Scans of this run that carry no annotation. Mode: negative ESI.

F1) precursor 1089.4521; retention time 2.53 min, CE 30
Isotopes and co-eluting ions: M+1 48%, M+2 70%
peak_mz: [1089.450, 130.888, 1015.514, 1015.490, 132.886, 481.263, 1017.497, 128.895, 481.254]
relInt: [100, 15, 9, 4, 4, 4, 3, 2, 2]

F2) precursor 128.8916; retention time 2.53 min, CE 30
peak_mz: [128.889]
relInt: [100]

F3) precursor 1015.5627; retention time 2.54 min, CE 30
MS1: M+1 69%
peak_mz: [699.358, 967.530, 955.551, 397.135, 967.504, 681.344, 301.217, 653.321, 415.145, 379.126, 671.340, 273.186]
relInt: [100, 65, 32, 30, 15, 10, 10, 7, 5, 4, 4, 3]

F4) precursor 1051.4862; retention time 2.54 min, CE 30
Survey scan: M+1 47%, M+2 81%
peak_mz: [1015.498, 92.927, 699.375, 721.326, 94.925, 1051.473, 1015.554, 991.480, 653.347]
relInt: [100, 65, 29, 12, 10, 10, 10, 7, 6]

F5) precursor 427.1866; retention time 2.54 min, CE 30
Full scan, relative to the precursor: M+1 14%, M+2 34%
peak_mz: [220.074, 229.067, 92.023, 134.050, 221.063, 181.083]
relInt: [100, 82, 65, 62, 60, 18]

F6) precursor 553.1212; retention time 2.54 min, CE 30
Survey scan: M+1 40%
peak_mz: [300.066, 442.089, 286.050, 428.082, 141.023, 225.004, 141.055, 126.029, 256.066, 256.078, 242.064]
relInt: [100, 70, 52, 22, 12, 6, 6, 4, 4, 4, 4]

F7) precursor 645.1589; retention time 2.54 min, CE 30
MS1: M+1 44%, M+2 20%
peak_mz: [645.162, 531.166, 533.171, 607.186, 609.190, 563.192, 565.196, 503.171, 505.176]
relInt: [100, 60, 54, 37, 31, 4, 3, 3, 3]

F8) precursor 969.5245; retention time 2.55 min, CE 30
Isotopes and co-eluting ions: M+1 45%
peak_mz: [969.530]
relInt: [100]

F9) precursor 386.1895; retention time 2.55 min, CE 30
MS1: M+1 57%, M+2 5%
peak_mz: [156.067, 149.036]
relInt: [100, 20]

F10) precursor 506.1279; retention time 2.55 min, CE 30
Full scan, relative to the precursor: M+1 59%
peak_mz: [148.005, 239.061, 170.038, 265.147, 148.075, 124.042, 70.034]
relInt: [100, 50, 28, 28, 21, 14, 5]

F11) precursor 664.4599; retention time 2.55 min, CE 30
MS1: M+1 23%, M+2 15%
peak_mz: [664.456, 531.170, 607.186, 199.133, 643.164, 464.300, 503.165, 643.145, 646.431]
relInt: [100, 56, 55, 28, 20, 11, 10, 8, 5]

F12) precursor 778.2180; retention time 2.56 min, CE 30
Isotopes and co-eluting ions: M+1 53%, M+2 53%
peak_mz: [643.166, 607.183, 531.162, 742.254, 666.189, 740.245]
relInt: [100, 11, 6, 5, 3, 3]

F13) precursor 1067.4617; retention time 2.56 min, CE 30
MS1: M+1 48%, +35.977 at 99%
peak_mz: [993.537]
relInt: [100]

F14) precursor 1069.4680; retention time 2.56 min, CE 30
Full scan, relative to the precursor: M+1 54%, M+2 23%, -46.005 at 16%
peak_mz: [110.899, 132.888]
relInt: [100, 49]

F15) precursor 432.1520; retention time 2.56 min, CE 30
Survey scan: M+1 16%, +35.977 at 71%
peak_mz: [182.053, 217.072]
relInt: [100, 34]

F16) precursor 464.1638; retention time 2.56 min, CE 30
peak_mz: [196.040, 403.256, 267.269, 140.013, 112.040, 78.961, 250.972, 214.071, 126.021]
relInt: [100, 47, 47, 30, 13, 9, 8, 8, 7]

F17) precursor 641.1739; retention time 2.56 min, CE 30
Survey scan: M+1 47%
peak_mz: [148.006, 464.311, 563.239, 230.061, 230.073, 70.030]
relInt: [100, 23, 19, 12, 10, 9]

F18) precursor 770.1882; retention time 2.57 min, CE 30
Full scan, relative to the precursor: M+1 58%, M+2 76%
peak_mz: [734.213, 658.150, 622.173]
relInt: [100, 20, 5]

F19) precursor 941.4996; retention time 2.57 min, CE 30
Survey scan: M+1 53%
peak_mz: [941.507, 655.319, 734.216, 397.137, 938.512]
relInt: [100, 1, 1, 1, 1]

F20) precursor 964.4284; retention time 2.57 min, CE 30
peak_mz: [941.502, 931.556, 941.451, 674.361, 397.115]
relInt: [100, 99, 35, 20, 15]

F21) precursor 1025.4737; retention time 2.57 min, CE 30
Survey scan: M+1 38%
peak_mz: [989.478, 92.928, 989.452, 989.516, 94.923, 953.523, 315.195, 397.128, 275.204]
relInt: [100, 55, 24, 24, 12, 12, 11, 5, 4]

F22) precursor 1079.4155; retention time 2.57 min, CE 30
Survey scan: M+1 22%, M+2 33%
peak_mz: [146.865, 1025.569, 144.868]
relInt: [100, 19, 13]

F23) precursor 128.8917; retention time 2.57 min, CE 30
peak_mz: [128.893]
relInt: [100]

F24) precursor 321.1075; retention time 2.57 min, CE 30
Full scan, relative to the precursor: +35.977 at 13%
peak_mz: [99.022, 185.075, 178.977, 111.019, 130.085, 96.960, 144.870, 127.013, 42.000]
relInt: [100, 99, 60, 59, 51, 44, 27, 13, 7]

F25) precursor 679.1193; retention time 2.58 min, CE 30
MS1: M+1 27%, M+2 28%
peak_mz: [679.126, 567.121, 643.141, 643.202, 565.122, 539.130, 641.127, 565.158, 578.326, 641.161, 490.336, 410.298, 643.268, 597.138, 410.320, 529.156, 641.207, 585.127]
relInt: [100, 30, 28, 15, 10, 7, 6, 5, 4, 4, 4, 3, 2, 2, 2, 2, 1, 1]

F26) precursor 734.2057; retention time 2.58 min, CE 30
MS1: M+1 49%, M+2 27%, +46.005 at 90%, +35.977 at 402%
peak_mz: [734.216, 124.990, 125.992, 496.236, 398.131, 731.856, 660.413, 92.929]
relInt: [100, 7, 4, 3, 2, 2, 2, 1]

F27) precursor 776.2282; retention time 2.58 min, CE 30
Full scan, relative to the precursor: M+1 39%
peak_mz: [664.200, 740.251, 628.220, 627.205, 740.285, 694.241, 758.490, 738.215, 565.117, 726.545, 619.220, 738.232, 776.219, 740.209, 134.048]
relInt: [100, 74, 50, 27, 24, 18, 17, 16, 16, 12, 9, 9, 8, 4, 4]

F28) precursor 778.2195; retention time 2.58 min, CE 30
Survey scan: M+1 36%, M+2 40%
peak_mz: [643.159, 740.255, 666.198, 742.269, 607.179, 628.215, 531.168, 630.217, 627.213, 666.232]
relInt: [100, 14, 12, 11, 11, 7, 5, 4, 4, 4]

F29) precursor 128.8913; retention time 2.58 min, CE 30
peak_mz: [128.891]
relInt: [100]

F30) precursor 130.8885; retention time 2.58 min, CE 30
peak_mz: [130.888]
relInt: [100]

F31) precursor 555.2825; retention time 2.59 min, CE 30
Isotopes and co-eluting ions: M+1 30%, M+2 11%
peak_mz: [555.286, 225.008]
relInt: [100, 1]

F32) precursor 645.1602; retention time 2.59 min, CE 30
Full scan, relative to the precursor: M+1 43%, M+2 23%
peak_mz: [645.164, 533.176, 531.169, 609.190, 607.184, 555.289, 563.194, 565.203, 505.180]
relInt: [100, 58, 52, 35, 32, 7, 6, 5, 2]

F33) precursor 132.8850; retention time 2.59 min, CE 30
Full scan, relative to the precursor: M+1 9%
peak_mz: [132.888, 97.930]
relInt: [100, 38]

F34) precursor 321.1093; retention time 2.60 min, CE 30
peak_mz: [199.180, 285.183, 99.020, 130.087, 127.014, 41.999, 257.940, 84.014, 185.077, 175.086, 83.025, 112.026, 146.872]
relInt: [100, 90, 88, 81, 50, 40, 28, 24, 24, 23, 16, 14, 11]

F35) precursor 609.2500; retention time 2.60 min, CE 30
peak_mz: [533.171, 529.247, 534.193, 565.196, 537.209, 533.251, 531.160, 532.181, 573.270, 448.255, 317.091]
relInt: [100, 55, 35, 13, 9, 9, 9, 7, 4, 4, 3]

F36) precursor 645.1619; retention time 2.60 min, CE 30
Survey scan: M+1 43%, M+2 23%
peak_mz: [645.164, 531.169, 533.172, 609.189, 607.187, 565.194, 563.195, 505.181, 532.170, 537.202, 535.200, 503.172]
relInt: [100, 57, 53, 35, 34, 7, 6, 3, 3, 2, 2, 2]

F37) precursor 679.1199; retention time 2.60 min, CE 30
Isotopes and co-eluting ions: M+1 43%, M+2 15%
peak_mz: [679.111, 645.167, 643.146, 641.147, 609.182, 533.166, 565.130, 531.179, 531.151, 539.143, 607.180, 607.206, 410.321, 567.145, 643.188, 629.435, 629.405, 575.161, 567.123, 609.241, 605.257, 303.979]
relInt: [100, 64, 36, 33, 32, 26, 21, 17, 15, 12, 11, 11, 10, 10, 8, 7, 7, 6, 6, 5, 5, 5]

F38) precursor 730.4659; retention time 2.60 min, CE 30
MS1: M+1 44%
peak_mz: [730.468, 680.446, 311.182, 684.207, 267.201, 436.275, 494.240, 293.181]
relInt: [100, 8, 4, 1, 1, 1, 1, 1]

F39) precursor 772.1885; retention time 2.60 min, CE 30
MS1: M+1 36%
peak_mz: [734.211, 736.219, 660.146, 772.183, 660.180, 736.249, 643.172, 624.190, 730.507, 563.156, 731.886, 563.187]
relInt: [100, 95, 50, 19, 12, 10, 8, 6, 6, 5, 4, 4]

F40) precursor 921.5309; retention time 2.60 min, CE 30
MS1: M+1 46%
peak_mz: [921.535, 885.566, 633.356, 861.551, 607.327]
relInt: [100, 2, 1, 1, 1]

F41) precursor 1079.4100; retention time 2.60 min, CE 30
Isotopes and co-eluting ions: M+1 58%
peak_mz: [146.864, 1043.492, 1041.454, 921.547, 921.509, 944.519, 1043.462, 144.872]
relInt: [100, 84, 79, 74, 58, 53, 34, 29]

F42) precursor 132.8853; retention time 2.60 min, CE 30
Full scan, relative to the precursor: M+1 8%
peak_mz: [97.932]
relInt: [100]

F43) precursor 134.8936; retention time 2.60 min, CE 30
peak_mz: [108.038, 99.926, 107.035, 93.026, 134.895, 66.018, 92.027, 65.014, 66.009]
relInt: [100, 67, 24, 22, 17, 13, 9, 4, 3]

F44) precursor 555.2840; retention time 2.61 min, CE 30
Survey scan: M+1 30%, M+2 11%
peak_mz: [555.287, 225.008]
relInt: [100, 1]

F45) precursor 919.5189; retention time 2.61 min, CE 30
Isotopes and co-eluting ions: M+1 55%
peak_mz: [919.520, 555.282, 883.551, 655.337, 397.123, 673.349, 311.048, 883.513]
relInt: [100, 14, 2, 1, 1, 1, 1, 1]

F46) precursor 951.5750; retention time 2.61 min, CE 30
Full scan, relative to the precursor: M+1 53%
peak_mz: [951.584, 945.540, 891.619, 915.610]
relInt: [100, 14, 1, 1]

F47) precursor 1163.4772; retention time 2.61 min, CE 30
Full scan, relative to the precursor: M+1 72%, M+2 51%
peak_mz: [1163.487, 555.284]
relInt: [100, 68]

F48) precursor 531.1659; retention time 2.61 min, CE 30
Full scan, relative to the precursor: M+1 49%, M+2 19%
peak_mz: [531.169, 481.301, 481.328, 256.239, 255.231, 451.219, 148.005, 255.248]
relInt: [100, 6, 6, 6, 3, 2, 1, 1]

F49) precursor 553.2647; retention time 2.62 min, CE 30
peak_mz: [553.273, 300.074, 517.211, 531.173, 442.096, 286.050, 551.524, 299.044, 164.993]
relInt: [100, 2, 1, 1, 1, 1, 1, 1, 1]

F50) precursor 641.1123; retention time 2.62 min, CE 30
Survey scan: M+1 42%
peak_mz: [553.272, 553.292, 609.185, 605.160, 148.008, 132.886, 613.180, 526.279, 148.015]
relInt: [100, 50, 42, 42, 39, 15, 11, 10, 5]

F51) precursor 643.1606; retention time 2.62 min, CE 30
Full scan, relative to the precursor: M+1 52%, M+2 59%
peak_mz: [531.169, 643.163, 607.186, 563.196, 503.174, 535.201, 575.160]
relInt: [100, 83, 61, 10, 4, 3, 3]

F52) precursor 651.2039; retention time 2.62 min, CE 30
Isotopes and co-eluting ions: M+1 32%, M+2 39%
peak_mz: [643.162, 615.230, 531.169, 607.188, 613.230, 356.986, 563.185, 358.986, 549.175, 376.987]
relInt: [100, 83, 76, 64, 32, 12, 11, 10, 10, 5]

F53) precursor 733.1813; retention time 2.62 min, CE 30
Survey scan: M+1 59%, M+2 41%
peak_mz: [124.991]
relInt: [100]

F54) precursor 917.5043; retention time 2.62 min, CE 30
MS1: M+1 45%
peak_mz: [917.515, 917.476, 917.594, 917.563]
relInt: [100, 33, 3, 1]

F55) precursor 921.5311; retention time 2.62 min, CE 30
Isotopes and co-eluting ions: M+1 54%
peak_mz: [921.531, 885.558, 883.539]
relInt: [100, 1, 1]

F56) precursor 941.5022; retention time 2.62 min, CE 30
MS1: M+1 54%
peak_mz: [941.509, 923.550, 673.356, 629.313, 397.134, 905.535, 938.501]
relInt: [100, 1, 1, 1, 1, 1, 1]

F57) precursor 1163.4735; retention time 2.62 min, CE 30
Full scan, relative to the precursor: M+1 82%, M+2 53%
peak_mz: [1163.484, 555.287]
relInt: [100, 86]

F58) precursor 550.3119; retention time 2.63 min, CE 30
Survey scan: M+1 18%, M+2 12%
peak_mz: [462.292, 550.316, 462.325]
relInt: [100, 19, 4]

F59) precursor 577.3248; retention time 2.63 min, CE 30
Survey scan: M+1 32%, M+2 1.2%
peak_mz: [550.319, 462.299, 302.994, 541.219, 532.302]
relInt: [100, 81, 9, 6, 4]

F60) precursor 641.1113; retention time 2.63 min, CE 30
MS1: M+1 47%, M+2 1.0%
peak_mz: [597.166, 148.005]
relInt: [100, 20]

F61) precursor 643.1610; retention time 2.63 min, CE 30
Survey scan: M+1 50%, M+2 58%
peak_mz: [531.170, 643.165, 607.187, 563.196, 503.173, 535.201, 575.159]
relInt: [100, 86, 61, 10, 4, 4, 3]

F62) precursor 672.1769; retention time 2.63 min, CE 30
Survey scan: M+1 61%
peak_mz: [531.172, 607.186, 61.989, 636.125, 579.242]
relInt: [100, 36, 23, 9, 9]

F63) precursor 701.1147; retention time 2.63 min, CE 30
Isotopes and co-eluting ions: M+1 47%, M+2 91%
peak_mz: [92.928, 665.122, 701.112, 589.187, 607.123, 625.078, 607.195, 665.251, 641.154, 591.112, 582.120, 665.144, 643.143, 665.100, 629.168, 607.143]
relInt: [100, 53, 49, 26, 22, 18, 15, 12, 12, 12, 12, 9, 9, 6, 6, 6]

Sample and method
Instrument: ABI Sciex 6600 TripleTOF
Run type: pooled QC
Method: HILIC, negative mode
Sample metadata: material: Holobiont; chromatography: HILIC; ACQUITY UPLC BEH Amide (100 x 2.1mm,1.7um); sample source: holobiont
Title: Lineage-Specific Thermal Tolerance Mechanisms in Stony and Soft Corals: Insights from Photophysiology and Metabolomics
